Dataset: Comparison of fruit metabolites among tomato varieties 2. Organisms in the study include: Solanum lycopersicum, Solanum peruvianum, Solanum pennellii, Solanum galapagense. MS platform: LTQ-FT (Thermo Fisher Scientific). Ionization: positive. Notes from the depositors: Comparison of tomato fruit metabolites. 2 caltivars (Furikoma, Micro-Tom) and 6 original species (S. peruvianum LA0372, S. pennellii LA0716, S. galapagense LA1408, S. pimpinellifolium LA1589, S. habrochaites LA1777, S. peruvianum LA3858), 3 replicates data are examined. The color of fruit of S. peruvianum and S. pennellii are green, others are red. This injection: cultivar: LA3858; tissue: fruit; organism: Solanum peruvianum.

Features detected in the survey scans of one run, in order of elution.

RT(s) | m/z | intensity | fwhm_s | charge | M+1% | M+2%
1128 | 668.402 | 8.8e4 | 7 | - | - | -
1128 | 462.191 | 4.7e4 | 28 | - | - | -
1130 | 236.184 | 4.9e4 | 27 | - | - | -
1130 | 810.436 | 1.1e4 | 21 | - | - | -
1132 | 693.352 | 7.3e4 | 10 | - | - | -
1132 | 536.219 | 4.1e4 | 8 | - | - | -
1132 | 540.613 | 3.8e4 | 19 | - | - | -
1134 | 249.206 | 3.7e4 | 58 | - | - | -
1134 | 235.183 | 2.1e4 | 36 | - | - | -
1134 | 239.212 | 1.3e4 | 10 | - | - | -
1135 | 723.826 | 7.1e4 | 11 | 2 | 73 | -
1135 | 266.233 | 2.5e4 | 19 | - | - | -
1135 | 376.044 | 1.4e4 | 15 | - | - | -
1137 | 990.494 | 5.2e4 | 10 | 1 | 50 | -
1139 | 696.330 | 7.5e4 | 5 | - | - | -
1139 | 348.684 | 7.4e4 | 10 | - | - | -
1141 | 349.191 | 7.4e4 | 10 | - | - | -
1142 | 610.400 | 7.5e4 | 5 | - | - | -
1142 | 1066.557 | 6.1e4 | 9 | - | - | -
1142 | 478.174 | 6.0e4 | 6 | - | - | -
1144 | 533.778 | 8.6e4 | 5 | - | - | -
1147 | 558.285 | 6.1e4 | 5 | - | - | -
1147 | 549.762 | 5.9e4 | 7 | 2 | 52 | -
1149 | 933.271 | 8.1e4 | 7 | - | - | -
1149 | 540.614 | 3.0e4 | 16 | - | - | -
1154 | 811.423 | 8.4e4 | 30 | - | - | -
1154 | 651.806 | 8.2e4 | 9 | 2 | 53 | -
1154 | 389.218 | 7.0e4 | 8 | - | - | -
1154 | 142.098 | 6.9e4 | 28 | - | - | -
1154 | 846.452 | 5.5e4 | 9 | - | - | -
1154 | 732.339 | 5.1e4 | 8 | - | - | -
1154 | 266.233 | 2.8e4 | 32 | - | - | -
1156 | 723.809 | 8.2e4 | 8 | 2 | 74 | -
1156 | 693.352 | 6.7e4 | 8 | - | - | -
1156 | 1447.078 | 6.2e4 | 6 | 2 | 193 | -
1156 | 1273.597 | 3.4e4 | 8 | - | - | -
1156 | 811.924 | 2.7e4 | 32 | - | - | -
1158 | 143.118 | 1.7e4 | 16 | - | - | -
1158 | 810.380 | 1.2e4 | 19 | - | - | -
1164 | 1366.131 | 3.8e4 | 10 | - | - | -
